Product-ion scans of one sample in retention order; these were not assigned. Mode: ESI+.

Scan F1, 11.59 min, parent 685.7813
129.9819; 39 / 135.0482; 34 / 158.9615; 44 / 173.1482; 36 / 197.9737; 45 / 200.9484; 76 / 218.9105; 40 / 226.9479; 100 / 242.9248; 43 / 255.1445; 39 / 259.9149; 36 / 272.1950; 40 / 276.1220; 38 / 276.1683; 43 / 392.8869; 36 / 430.9153; 37 / 442.8693; 36 / 571.7959; 35 / 620.5181; 37 / 664.1935; 42 / 683.4323; 66 / 683.5020; 56

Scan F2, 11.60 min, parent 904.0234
226.9498; 100 / 294.9305; 11 / 362.9200; 10 / 363.9250; 9 / 367.6811; 7 / 406.9523; 7 / 430.9112; 10 / 498.8984; 13 / 538.2701; 7 / 566.8864; 8 / 579.2279; 6 / 607.2569; 13 / 608.2538; 10 / 621.0040; 7 / 625.2465; 6 / 634.8773; 16 / 634.9747; 7 / 702.8643; 9 / 770.8557; 22 / 838.8226; 7 / 872.5528; 7 / 901.6238; 8

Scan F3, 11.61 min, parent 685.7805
123.0891; 30 / 161.0112; 31 / 173.1512; 31 / 184.8819; 32 / 226.9472; 100 / 233.1665; 30 / 312.9324; 31 / 351.2053; 32 / 362.9252; 34 / 378.8952; 28 / 385.1699; 28 / 399.1954; 28 / 419.3242; 34 / 429.2876; 35 / 458.3665; 31 / 471.9525; 31 / 472.8175; 30 / 501.2512; 30 / 570.8505; 30 / 681.4844; 31 / 682.3729; 29 / 683.4343; 97

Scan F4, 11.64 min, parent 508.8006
127.1080; 36 / 158.1506; 39 / 162.9380; 36 / 204.0858; 41 / 227.1772; 46 / 237.1786; 50 / 256.2603; 100 / 258.0290; 44 / 271.2865; 36 / 284.2930; 76 / 296.9023; 34 / 371.1657; 53 / 372.1647; 45 / 373.3034; 42 / 441.1584; 44 / 441.2588; 40 / 465.3099; 34 / 470.7941; 38 / 486.8464; 40 / 505.3169; 41 / 506.2521; 36 / 507.2984; 85

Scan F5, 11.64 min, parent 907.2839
92.9903; 9 / 158.9625; 16 / 226.9495; 100 / 227.9509; 11 / 362.9243; 43 / 366.9642; 9 / 430.9071; 19 / 487.4041; 8 / 488.8856; 9 / 498.9016; 11 / 540.2237; 8 / 566.8868; 28 / 567.2992; 8 / 634.2986; 8 / 634.8787; 33 / 646.7753; 8 / 702.8680; 14 / 770.8492; 45 / 770.9409; 14 / 838.8369; 9 / 903.5573; 10 / 904.5592; 18

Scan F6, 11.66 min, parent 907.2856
158.9628; 9 / 175.9529; 6 / 226.9483; 100 / 227.9529; 6 / 253.0698; 5 / 325.9069; 7 / 362.9247; 31 / 410.4956; 5 / 430.9094; 24 / 465.1761; 5 / 492.2517; 6 / 498.9024; 11 / 560.2307; 5 / 566.8843; 9 / 634.8727; 24 / 649.4506; 5 / 702.8572; 13 / 709.1306; 5 / 770.8536; 20 / 838.8246; 10 / 903.5740; 7 / 903.7049; 6

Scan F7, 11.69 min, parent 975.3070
204.1084; 7 / 218.9190; 8 / 226.9488; 100 / 227.9545; 7 / 294.9402; 19 / 313.2204; 8 / 362.9256; 29 / 430.9113; 31 / 498.8998; 14 / 566.8871; 12 / 614.2885; 13 / 634.8671; 12 / 634.8970; 16 / 653.2903; 8 / 702.8631; 24 / 770.8578; 13 / 809.9077; 9 / 838.8419; 20 / 839.8280; 14 / 970.5507; 8 / 971.7151; 8 / 972.5787; 9

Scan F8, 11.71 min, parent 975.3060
145.9564; 9 / 158.9607; 16 / 215.1379; 8 / 226.9496; 100 / 284.7751; 8 / 294.9360; 17 / 362.9219; 24 / 430.9109; 25 / 480.5439; 8 / 498.8961; 20 / 502.3509; 8 / 566.8893; 15 / 605.9039; 8 / 634.8715; 12 / 698.3265; 9 / 702.8623; 33 / 770.8489; 21 / 771.8486; 9 / 838.8354; 18 / 906.8091; 11 / 909.6413; 15 / 971.5362; 10

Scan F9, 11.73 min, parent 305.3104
146.1175; 100 / 168.1809; 72 / 189.0549; 72 / 226.7364; 91 / 238.8975; 74 / 245.2218; 70 / 262.1908; 68 / 303.1317; 75 / 303.1677; 94

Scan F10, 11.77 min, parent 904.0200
158.9622; 11 / 226.9487; 100 / 227.9546; 9 / 294.9391; 15 / 362.9310; 17 / 430.9100; 21 / 464.2203; 6 / 498.8931; 7 / 499.9030; 7 / 550.2591; 6 / 566.8883; 16 / 607.2581; 11 / 621.2421; 7 / 634.8745; 19 / 635.8780; 11 / 702.8693; 12 / 762.8047; 7 / 770.8531; 11 / 772.8557; 6 / 801.8477; 7 / 900.7240; 7 / 901.5573; 8

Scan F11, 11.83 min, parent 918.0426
226.9501; 100 / 294.9341; 25 / 362.9219; 48 / 430.9126; 22 / 551.2017; 23 / 552.2717; 38 / 565.2452; 25 / 566.8969; 23 / 579.2606; 51 / 580.2649; 56 / 591.2657; 24 / 592.2688; 25 / 606.2488; 28 / 607.2505; 72 / 608.2585; 46 / 635.2867; 23 / 639.2847; 36 / 640.2813; 28 / 645.2286; 40 / 885.5490; 33 / 886.5640; 28 / 915.7390; 22

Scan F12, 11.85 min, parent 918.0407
158.9630; 42 / 226.9500; 60 / 242.9245; 28 / 362.9269; 48 / 503.2481; 38 / 552.2770; 68 / 553.2730; 23 / 565.2458; 35 / 566.2518; 52 / 566.8889; 24 / 575.2330; 22 / 579.2603; 98 / 580.2661; 50 / 591.2621; 28 / 606.2481; 22 / 607.2535; 63 / 639.2837; 100 / 645.2329; 44 / 651.8539; 24 / 859.5771; 24 / 887.5611; 23 / 915.5938; 27

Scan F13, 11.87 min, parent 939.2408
158.9637; 18 / 226.9501; 100 / 227.0038; 9 / 251.1563; 11 / 294.9383; 9 / 362.9242; 32 / 424.2568; 10 / 430.9118; 38 / 485.1719; 9 / 498.9014; 11 / 558.2238; 12 / 566.8918; 15 / 617.8710; 9 / 629.2460; 11 / 630.2775; 12 / 634.8834; 14 / 660.2936; 9 / 666.8146; 13 / 702.8790; 11 / 770.8375; 12 / 934.9521; 9 / 937.5786; 17

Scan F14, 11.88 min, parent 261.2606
59.9969; 53 / 135.0508; 39 / 160.9784; 46 / 178.9884; 48 / 182.9984; 43 / 188.0609; 37 / 190.9754; 64 / 199.0411; 57 / 202.0023; 39 / 259.0187; 36 / 259.1208; 47 / 259.1942; 100

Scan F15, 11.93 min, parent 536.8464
142.1689; 28 / 162.9989; 28 / 200.9541; 29 / 226.9496; 95 / 265.9610; 59 / 267.9052; 32 / 282.3112; 37 / 284.2927; 100 / 285.2927; 64 / 318.7985; 28 / 332.9096; 28 / 340.3642; 29 / 362.9199; 29 / 453.7808; 58 / 468.9696; 33 / 471.8011; 43 / 487.3074; 31 / 492.5501; 44 / 494.5274; 51 / 520.5685; 33 / 533.8290; 59 / 535.3176; 29

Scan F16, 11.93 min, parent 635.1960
63.0871; 8 / 111.0394; 7 / 158.9642; 38 / 159.9681; 8 / 226.9490; 100 / 228.9590; 8 / 247.1357; 9 / 292.9692; 7 / 294.9430; 24 / 362.9267; 48 / 363.9238; 12 / 382.2235; 8 / 416.8742; 7 / 430.9116; 58 / 431.9125; 19 / 482.5258; 11 / 498.8980; 12 / 501.2119; 8 / 535.2736; 9 / 632.1113; 18 / 633.1108; 17 / 633.4275; 10

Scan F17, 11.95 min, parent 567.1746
91.9781; 3 / 158.9613; 26 / 158.9976; 4 / 226.9136; 4 / 226.9488; 100 / 227.9555; 4 / 228.9578; 5 / 294.9387; 21 / 299.3005; 4 / 308.0169; 4 / 324.2146; 4 / 345.2310; 3 / 362.9245; 61 / 363.9309; 10 / 369.8824; 4 / 371.1770; 4 / 430.9122; 70 / 430.9894; 6 / 431.9145; 9 / 522.5629; 4 / 548.5735; 4 / 565.6190; 5

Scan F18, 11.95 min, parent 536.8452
129.0017; 24 / 217.7994; 22 / 226.9825; 25 / 266.9683; 22 / 282.3092; 26 / 284.2939; 100 / 285.2946; 44 / 318.8059; 23 / 355.1163; 23 / 355.3676; 21 / 369.1438; 22 / 379.7825; 21 / 381.7937; 24 / 422.2013; 23 / 453.7831; 37 / 492.5444; 40 / 495.5031; 22 / 504.3339; 28 / 520.5733; 26 / 533.3325; 24 / 533.5485; 37 / 535.3240; 62

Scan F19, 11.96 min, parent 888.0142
226.9519; 40 / 362.9227; 45 / 473.2759; 16 / 521.2802; 20 / 522.2951; 23 / 565.2764; 14 / 566.2927; 79 / 566.8970; 15 / 567.2839; 33 / 571.4018; 14 / 575.2726; 58 / 576.2711; 20 / 591.2570; 50 / 593.2772; 32 / 609.2578; 18 / 612.3530; 17 / 613.2723; 21 / 635.2874; 94 / 636.2934; 35 / 653.2969; 100 / 654.3007; 35 / 874.5357; 14

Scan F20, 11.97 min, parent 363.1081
55.9807; 4 / 90.9746; 4 / 129.9889; 3 / 158.9619; 90 / 159.8870; 4 / 159.9706; 5 / 160.9690; 5 / 187.8834; 5 / 226.9510; 100 / 227.9512; 7 / 228.0600; 4 / 228.9563; 4 / 234.1183; 4 / 247.8058; 3 / 263.1265; 4 / 267.9803; 4 / 293.1364; 4 / 299.1903; 4 / 339.1213; 3 / 348.1838; 4 / 361.1520; 4 / 361.1965; 5

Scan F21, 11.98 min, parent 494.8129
129.9911; 14 / 158.9628; 17 / 214.1822; 13 / 226.9497; 100 / 242.2804; 24 / 254.2779; 12 / 256.2650; 15 / 270.3116; 26 / 271.3163; 12 / 294.9353; 21 / 316.7947; 14 / 362.9223; 29 / 385.2461; 16 / 404.2679; 13 / 409.1876; 15 / 430.9099; 14 / 458.2043; 16 / 471.7880; 14 / 476.4975; 12 / 489.8131; 12 / 492.3035; 16 / 493.2188; 17

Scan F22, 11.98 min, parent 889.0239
226.9494; 33 / 362.9234; 12 / 498.9087; 9 / 549.2959; 9 / 565.2719; 12 / 566.2858; 46 / 567.2855; 30 / 575.2639; 16 / 576.2522; 14 / 591.2593; 22 / 593.2746; 12 / 594.2744; 17 / 609.3054; 14 / 610.2739; 21 / 610.3083; 13 / 613.2630; 14 / 621.2612; 13 / 635.2861; 47 / 636.2888; 30 / 653.2961; 100 / 654.2906; 21 / 655.3077; 16

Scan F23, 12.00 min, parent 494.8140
158.9608; 20 / 185.8840; 9 / 226.9487; 100 / 240.2682; 13 / 241.1974; 9 / 242.2449; 15 / 248.9030; 10 / 268.2896; 11 / 270.3203; 20 / 271.3188; 10 / 294.9352; 12 / 323.9921; 9 / 357.1398; 22 / 362.9315; 17 / 385.1676; 11 / 395.2252; 11 / 447.7778; 12 / 455.3292; 10 / 463.8903; 10 / 472.8124; 12 / 492.5429; 16 / 493.3098; 9

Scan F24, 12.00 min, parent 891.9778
226.9491; 32 / 362.9289; 13 / 430.9102; 19 / 565.2770; 12 / 566.2887; 84 / 567.2877; 24 / 575.2661; 15 / 592.2747; 12 / 593.2719; 22 / 603.2548; 13 / 607.3047; 12 / 609.3104; 37 / 610.3112; 31 / 625.3049; 11 / 635.2838; 92 / 636.2939; 25 / 653.2944; 100 / 654.3002; 33 / 655.3090; 12 / 874.5031; 12 / 888.5809; 15 / 889.6086; 13

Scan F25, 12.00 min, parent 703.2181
90.9714; 8 / 158.9638; 31 / 159.9648; 21 / 224.9872; 9 / 226.9492; 100 / 227.9525; 12 / 313.1643; 10 / 362.9260; 48 / 378.8946; 9 / 420.7957; 8 / 430.9122; 93 / 430.9659; 14 / 431.9195; 11 / 479.2523; 13 / 487.3865; 9 / 498.8994; 22 / 500.9135; 10 / 566.8899; 28 / 634.8636; 13 / 699.4766; 16 / 701.3973; 16 / 701.5856; 9

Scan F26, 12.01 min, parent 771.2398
64.9850; 12 / 106.9494; 8 / 158.9648; 9 / 160.9756; 9 / 222.1253; 10 / 226.9492; 100 / 228.9602; 12 / 362.9224; 61 / 430.9109; 59 / 432.9804; 8 / 466.2804; 10 / 469.9224; 9 / 498.8973; 35 / 498.9677; 9 / 529.2410; 11 / 566.8942; 21 / 566.9722; 11 / 574.2061; 8 / 634.8721; 21 / 689.5581; 8 / 702.8604; 13 / 767.5988; 12

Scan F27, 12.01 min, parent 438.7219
151.1167; 51 / 157.0465; 55 / 158.9623; 49 / 186.8945; 46 / 214.2577; 51 / 243.2971; 45 / 268.9875; 54 / 292.3191; 45 / 301.1757; 62 / 325.1536; 51 / 371.1608; 100 / 372.1602; 81 / 402.1659; 60 / 412.3609; 64 / 436.9933; 51 / 437.1555; 42

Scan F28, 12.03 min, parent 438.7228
100.9614; 46 / 109.8454; 45 / 186.2178; 48 / 200.2355; 55 / 214.2489; 40 / 226.9564; 38 / 232.9839; 39 / 243.3002; 54 / 268.2993; 57 / 287.3194; 47 / 301.1688; 39 / 301.7837; 40 / 371.1632; 100 / 372.1893; 57 / 374.1649; 43 / 396.3098; 43 / 399.1748; 48 / 417.9800; 54 / 435.2398; 44 / 436.1784; 51 / 436.3073; 47

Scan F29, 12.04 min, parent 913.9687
226.9492; 51 / 341.2491; 20 / 362.9286; 22 / 481.2469; 39 / 521.2490; 25 / 523.2679; 24 / 552.2762; 51 / 553.2723; 30 / 565.2428; 60 / 579.2603; 100 / 580.2606; 34 / 591.2551; 23 / 606.2504; 33 / 607.2522; 64 / 608.2626; 24 / 639.2766; 78 / 657.2622; 22 / 799.5565; 29 / 800.5435; 22 / 843.0721; 20 / 885.5515; 40 / 886.5510; 30

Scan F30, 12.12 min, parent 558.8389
155.0634; 85 / 158.9661; 77 / 200.0278; 72 / 216.9274; 74 / 226.9573; 87 / 277.2216; 74 / 283.2638; 96 / 286.1578; 81 / 289.9027; 79 / 296.9374; 72 / 353.8694; 83 / 369.1564; 100 / 401.1940; 76 / 415.3331; 81 / 420.9152; 74 / 421.9037; 77 / 488.8649; 79 / 516.5214; 94 / 537.2326; 72 / 555.4310; 85 / 555.5007; 72 / 557.2700; 85

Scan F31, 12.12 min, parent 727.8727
119.0805; 10 / 133.0628; 9 / 184.8902; 9 / 196.1186; 10 / 226.9494; 33 / 282.9859; 9 / 294.9453; 9 / 329.2142; 10 / 401.1861; 10 / 403.1333; 15 / 430.9080; 9 / 446.3319; 9 / 589.1026; 9 / 658.6179; 11 / 659.2665; 9 / 685.4389; 100 / 685.5948; 11 / 686.4454; 46 / 687.4424; 23 / 687.5447; 11 / 704.4568; 9 / 725.4615; 14

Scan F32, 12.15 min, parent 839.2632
90.9753; 5 / 140.0396; 6 / 158.9625; 19 / 198.9455; 5 / 226.9499; 100 / 294.9381; 11 / 362.0113; 6 / 362.9235; 19 / 430.9106; 21 / 497.9468; 6 / 498.9058; 14 / 554.5999; 7 / 565.2808; 9 / 566.8862; 20 / 567.8907; 6 / 634.8863; 11 / 667.8405; 5 / 670.9808; 7 / 702.8655; 31 / 771.4825; 5 / 772.4731; 5 / 837.5531; 9

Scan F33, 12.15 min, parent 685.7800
149.1058; 91 / 158.9631; 81 / 226.9488; 67 / 228.9715; 70 / 251.2444; 89 / 260.2009; 81 / 272.1889; 98 / 325.0213; 88 / 325.8828; 88 / 327.1952; 89 / 329.2138; 82 / 362.9323; 91 / 406.9891; 79 / 415.3528; 67 / 470.9502; 75 / 479.9221; 74 / 488.0112; 68 / 544.7291; 67 / 584.5758; 68 / 634.8830; 72 / 683.3660; 74 / 683.4413; 100

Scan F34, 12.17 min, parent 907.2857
74.8998; 7 / 158.9627; 14 / 217.1657; 7 / 226.9507; 100 / 265.9760; 8 / 362.9254; 37 / 430.9135; 26 / 498.8982; 23 / 539.2630; 7 / 555.2514; 7 / 566.8829; 30 / 625.2719; 8 / 627.2783; 10 / 634.8806; 34 / 635.8747; 7 / 702.8607; 34 / 741.8782; 9 / 770.8530; 49 / 838.8519; 13 / 903.5565; 19 / 904.5688; 13 / 905.5594; 7

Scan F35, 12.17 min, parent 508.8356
158.9626; 76 / 173.1538; 48 / 182.1541; 52 / 226.9510; 100 / 227.9609; 44 / 228.9534; 53 / 255.2880; 48 / 256.2593; 57 / 277.1584; 45 / 312.3343; 64 / 326.3391; 57 / 330.8621; 52 / 371.1620; 73 / 388.3063; 47 / 438.2441; 56 / 439.1528; 73 / 441.7611; 52 / 443.3098; 60 / 475.0135; 47 / 506.3872; 49 / 507.3041; 51 / 507.3305; 80

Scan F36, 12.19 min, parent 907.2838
158.9611; 17 / 214.1644; 7 / 226.9495; 100 / 227.9428; 7 / 260.0558; 7 / 294.9368; 23 / 336.9223; 7 / 362.9245; 20 / 371.1788; 7 / 390.2135; 7 / 405.3523; 7 / 430.9150; 16 / 498.8969; 13 / 566.8854; 9 / 599.2422; 7 / 606.2410; 9 / 634.8727; 36 / 702.8673; 28 / 770.8470; 17 / 772.9053; 6 / 838.8370; 8 / 903.5709; 18

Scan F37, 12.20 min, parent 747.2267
158.9627; 39 / 195.1106; 34 / 200.9520; 65 / 226.9485; 100 / 227.9578; 46 / 270.9752; 31 / 319.1111; 31 / 320.8694; 34 / 362.9301; 60 / 383.2759; 34 / 478.3664; 36 / 502.8419; 33 / 543.9389; 35 / 634.8998; 34 / 679.4692; 41 / 709.2269; 33 / 709.3798; 78 / 710.3845; 54 / 711.3799; 44 / 743.4585; 37 / 744.8217; 71 / 745.2771; 36

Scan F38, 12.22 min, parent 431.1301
158.9625; 15 / 226.9505; 100 / 227.9562; 4 / 311.2937; 2 / 362.9241; 8 / 425.2811; 2 / 428.3065; 2 / 429.2472; 3

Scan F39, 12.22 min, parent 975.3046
158.9623; 11 / 226.9506; 100 / 265.9515; 7 / 278.2589; 9 / 294.9359; 13 / 295.9329; 7 / 312.9567; 7 / 362.9261; 33 / 379.9170; 7 / 430.9104; 36 / 498.8916; 7 / 558.8668; 7 / 595.2310; 8 / 702.8688; 16 / 704.8625; 7 / 770.8567; 18 / 837.5412; 7 / 837.9386; 7 / 838.8464; 17 / 870.5679; 7 / 916.9921; 7 / 940.7999; 8

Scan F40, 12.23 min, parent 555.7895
152.1434; 32 / 216.9192; 26 / 218.9136; 39 / 226.9475; 32 / 282.3083; 28 / 287.1712; 27 / 294.9411; 44 / 296.1760; 28 / 298.1929; 35 / 352.8977; 34 / 420.8857; 27 / 429.2294; 30 / 430.9296; 34 / 464.5121; 36 / 507.5290; 28 / 510.3974; 33 / 552.5992; 27 / 553.1353; 28 / 553.3829; 100 / 553.5710; 36 / 553.6197; 38 / 553.8870; 43

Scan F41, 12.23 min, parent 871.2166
93.9541; 7 / 148.0264; 9 / 158.9600; 12 / 226.9507; 100 / 228.9561; 7 / 330.2395; 10 / 352.8923; 8 / 362.9240; 23 / 430.9124; 23 / 431.9252; 7 / 498.8983; 13 / 511.2294; 7 / 517.2439; 9 / 545.4531; 8 / 566.8848; 23 / 634.8950; 11 / 640.8653; 8 / 772.8616; 8 / 866.8732; 8 / 867.6467; 8 / 867.8577; 7 / 868.5516; 8

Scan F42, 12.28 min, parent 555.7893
123.0387; 36 / 138.1299; 33 / 152.9992; 36 / 158.9630; 39 / 226.9476; 35 / 230.9212; 39 / 251.1505; 36 / 270.2890; 41 / 277.2141; 36 / 282.3207; 38 / 284.9195; 38 / 342.8075; 33 / 352.8912; 54 / 430.9146; 36 / 447.2200; 35 / 508.5456; 34 / 516.5176; 34 / 518.8401; 34 / 543.3569; 32 / 553.3760; 65 / 553.6741; 35 / 553.8878; 100

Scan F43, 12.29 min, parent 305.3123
153.1194; 40 / 175.1546; 38 / 179.0630; 46 / 203.0981; 40 / 204.1259; 39 / 235.1272; 100 / 246.0550; 40 / 303.1026; 64 / 303.1464; 50

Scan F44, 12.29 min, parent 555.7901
137.0094; 59 / 149.1301; 47 / 235.1272; 48 / 254.2817; 49 / 277.2066; 69 / 278.2094; 58 / 287.1580; 48 / 311.2963; 54 / 352.8978; 87 / 369.1444; 48 / 376.8684; 55 / 423.1506; 51 / 430.9299; 52 / 464.5217; 61 / 485.3029; 54 / 488.8731; 54 / 508.5432; 53 / 552.3624; 63 / 553.3818; 100 / 553.6012; 59 / 553.8864; 100 / 554.2626; 53

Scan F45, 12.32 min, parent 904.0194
122.0932; 6 / 226.9492; 100 / 294.9326; 16 / 362.9251; 39 / 420.8854; 6 / 430.9122; 15 / 437.8755; 6 / 501.2281; 6 / 547.2435; 6 / 557.2262; 6 / 566.8955; 12 / 607.2569; 18 / 624.3169; 7 / 625.2689; 10 / 634.8772; 24 / 635.8853; 6 / 702.8641; 16 / 703.8697; 8 / 770.8440; 18 / 772.8281; 6 / 839.8439; 6 / 900.1151; 6

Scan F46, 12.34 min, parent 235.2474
153.8614; 84 / 158.2008; 76 / 158.9650; 78 / 202.1294; 97 / 209.8725; 73 / 216.1669; 83 / 219.1346; 71 / 220.8877; 100 / 222.8934; 83 / 233.1512; 65

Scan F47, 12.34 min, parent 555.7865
158.9650; 45 / 216.9252; 47 / 226.9460; 100 / 226.9705; 51 / 227.9608; 64 / 255.1608; 67 / 268.9617; 49 / 277.2088; 64 / 294.9345; 58 / 298.9219; 43 / 352.8932; 91 / 362.9355; 47 / 430.9256; 63 / 472.9037; 47 / 508.5430; 56 / 552.5305; 49 / 552.6037; 82 / 552.8719; 87 / 553.3748; 55 / 553.5412; 63 / 553.6134; 72 / 553.8833; 57

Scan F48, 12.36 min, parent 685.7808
149.0714; 23 / 226.9511; 58 / 272.1949; 19 / 362.9250; 60 / 430.9069; 27 / 561.0699; 20 / 586.9053; 20 / 665.4696; 19 / 683.4330; 100

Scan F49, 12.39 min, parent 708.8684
158.9642; 10 / 383.1408; 12 / 431.2435; 5 / 439.1992; 20 / 440.2048; 11 / 447.9002; 6 / 466.2162; 6 / 495.2667; 100 / 496.2686; 41 / 497.2689; 7 / 551.3281; 42 / 552.3293; 38 / 553.3306; 14 / 554.3339; 7 / 603.1017; 6 / 607.3879; 18 / 663.4534; 95 / 664.4588; 31 / 687.4661; 7 / 705.1427; 6 / 706.1301; 9 / 706.4529; 6

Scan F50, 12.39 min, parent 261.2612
135.0483; 71 / 178.9856; 75 / 185.9085; 100 / 189.1095; 81 / 189.9837; 100 / 206.9412; 71 / 213.8939; 69 / 259.0850; 85 / 259.1106; 77 / 259.1842; 87

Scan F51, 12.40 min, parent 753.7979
146.1114; 8 / 189.0770; 6 / 212.9724; 7 / 219.0945; 7 / 226.9485; 6 / 419.2476; 8 / 420.2369; 6 / 431.8553; 7 / 614.9108; 7 / 658.7900; 8 / 685.4343; 100 / 686.4363; 42 / 687.4351; 14 / 693.3469; 11 / 694.3509; 7 / 695.3555; 7 / 709.3773; 74 / 710.3832; 61 / 711.3785; 80 / 712.3866; 38 / 751.4247; 6 / 751.5376; 10

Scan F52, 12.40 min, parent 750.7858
158.9624; 4 / 209.1366; 4 / 226.9480; 10 / 242.9250; 4 / 362.9275; 4 / 495.2697; 4 / 552.3291; 5 / 614.8318; 4 / 619.5822; 4 / 685.4346; 49 / 685.5412; 4 / 686.4373; 23 / 687.4297; 4 / 693.3474; 5 / 695.3332; 5 / 709.3806; 100 / 710.3820; 37 / 711.3788; 36 / 712.3810; 13 / 726.4463; 6 / 746.8482; 5 / 748.8539; 5

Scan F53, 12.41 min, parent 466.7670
158.9699; 45 / 163.8540; 42 / 175.9563; 42 / 201.0365; 44 / 214.2437; 47 / 226.9484; 68 / 228.2287; 48 / 256.2748; 44 / 265.9684; 100 / 270.2744; 48 / 270.3082; 53 / 290.9471; 41 / 397.9684; 41 / 408.9871; 52 / 418.1886; 55 / 427.2787; 52 / 462.8099; 51 / 463.7759; 60 / 464.3128; 41 / 464.5211; 38 / 464.7748; 47 / 465.2327; 93

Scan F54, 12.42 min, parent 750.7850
146.1165; 9 / 158.9615; 4 / 158.9954; 4 / 226.9474; 4 / 304.9069; 4 / 333.0848; 4 / 439.1953; 4 / 495.2574; 6 / 654.3711; 4 / 664.4570; 5 / 685.4365; 67 / 686.4380; 41 / 687.4402; 7 / 693.3386; 6 / 709.3823; 100 / 710.3839; 51 / 711.3806; 70 / 712.3799; 20 / 713.3864; 5 / 746.8416; 7 / 747.8539; 13 / 748.8604; 4

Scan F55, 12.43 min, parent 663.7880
158.9618; 27 / 200.9488; 17 / 226.9506; 40 / 252.8839; 14 / 294.9353; 15 / 362.9236; 69 / 363.9408; 14 / 383.1418; 39 / 384.1522; 19 / 430.9089; 39 / 439.2000; 100 / 440.2059; 30 / 495.2676; 91 / 496.2736; 42 / 497.5650; 18 / 551.3333; 22 / 552.3262; 15 / 555.5093; 21 / 607.3917; 56 / 608.3925; 33 / 609.4020; 18 / 661.4442; 19

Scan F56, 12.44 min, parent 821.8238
156.1355; 6 / 157.0995; 6 / 158.9608; 11 / 160.1111; 10 / 161.1057; 9 / 163.1227; 10 / 195.0164; 6 / 214.1561; 7 / 226.9518; 14 / 362.9229; 6 / 435.8841; 6 / 488.3284; 6 / 532.1846; 6 / 541.2748; 6 / 620.4152; 7 / 684.7190; 7 / 685.3595; 6 / 685.4368; 100 / 685.9899; 6 / 686.4393; 64 / 688.4467; 7 / 757.5285; 6

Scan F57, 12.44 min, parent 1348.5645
226.9495; 5 / 232.9053; 3 / 362.9243; 5 / 546.1092; 3 / 551.5583; 3 / 566.8858; 3 / 634.8778; 3 / 669.8629; 3 / 685.4359; 100 / 685.7250; 3 / 685.8128; 3 / 686.4386; 54 / 687.4397; 18 / 688.4476; 10 / 694.7993; 3 / 727.4824; 4 / 770.8395; 6 / 804.8210; 3 / 892.4559; 3 / 906.8268; 3 / 1024.8060; 3 / 1280.7648; 3

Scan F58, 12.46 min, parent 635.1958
158.9623; 40 / 160.9665; 6 / 226.9484; 100 / 292.9524; 5 / 355.2025; 6 / 362.9247; 53 / 363.9341; 7 / 383.7166; 6 / 401.9268; 5 / 430.9134; 73 / 431.9082; 10 / 457.3911; 5 / 482.5251; 9 / 498.8998; 17 / 537.5825; 5 / 538.5836; 5 / 566.9130; 6 / 569.3160; 6 / 599.3939; 6 / 632.5563; 8 / 633.4214; 10 / 633.5726; 5

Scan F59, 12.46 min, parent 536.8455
158.9589; 58 / 184.8863; 42 / 226.9458; 92 / 230.9264; 42 / 255.2910; 51 / 265.9669; 100 / 268.9485; 61 / 273.8160; 53 / 280.8639; 48 / 285.2996; 60 / 318.3548; 60 / 346.9003; 57 / 354.3742; 41 / 364.1038; 50 / 401.9308; 44 / 467.3168; 41 / 468.7933; 58 / 492.5399; 42 / 516.4932; 41 / 518.5301; 42 / 534.5594; 41 / 535.3377; 43

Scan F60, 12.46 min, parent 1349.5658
149.0473; 3 / 226.9478; 23 / 430.9117; 10 / 498.8973; 3 / 556.7899; 4 / 570.1039; 4 / 684.1771; 3 / 685.4347; 100 / 685.5589; 4 / 686.4384; 35 / 687.4432; 20 / 687.7885; 3 / 688.4590; 8 / 692.8491; 5 / 705.4493; 3 / 880.5062; 3 / 930.5691; 4 / 970.6698; 4 / 1024.7778; 4 / 1178.7677; 5 / 1231.7454; 5 / 1347.8812; 12

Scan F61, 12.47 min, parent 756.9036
136.8905; 4 / 216.9252; 5 / 226.9495; 7 / 227.9487; 5 / 313.1469; 5 / 341.0329; 5 / 362.9295; 8 / 488.8683; 10 / 556.8791; 5 / 685.4342; 72 / 686.4394; 32 / 687.4369; 9 / 687.5524; 5 / 688.4537; 6 / 711.3795; 13 / 712.3792; 100 / 713.3854; 23 / 714.3873; 7 / 727.5194; 7 / 744.8434; 5 / 753.4139; 19 / 754.4212; 11

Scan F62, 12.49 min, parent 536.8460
189.2049; 32 / 263.1608; 30 / 265.9615; 29 / 270.3163; 30 / 284.2948; 67 / 284.3313; 36 / 285.3421; 31 / 310.3144; 36 / 312.3257; 36 / 332.1102; 33 / 336.7897; 28 / 336.9299; 33 / 338.3470; 38 / 362.9222; 39 / 432.9292; 30 / 453.7919; 30 / 471.7932; 45 / 518.5596; 31 / 519.5297; 34 / 534.5564; 100 / 534.8245; 36 / 535.3170; 45

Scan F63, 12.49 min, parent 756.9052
78.8911; 5 / 158.9628; 7 / 226.9485; 17 / 339.2224; 5 / 362.9224; 5 / 369.2611; 5 / 430.9049; 5 / 624.8605; 6 / 685.4280; 47 / 686.4335; 23 / 687.4472; 14 / 688.4236; 7 / 688.5007; 6 / 702.8669; 6 / 711.3741; 23 / 712.3810; 100 / 713.3812; 38 / 714.3805; 12 / 753.4208; 19 / 754.0730; 7 / 754.4250; 14 / 754.6414; 5

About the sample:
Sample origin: Cyanobacteria
Acquired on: maXis
Preparation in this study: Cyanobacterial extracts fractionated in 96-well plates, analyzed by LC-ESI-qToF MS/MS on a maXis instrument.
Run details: method: LC-ESI-qToF MS/MS, maXis
Study: Cyanobacteria
Accession: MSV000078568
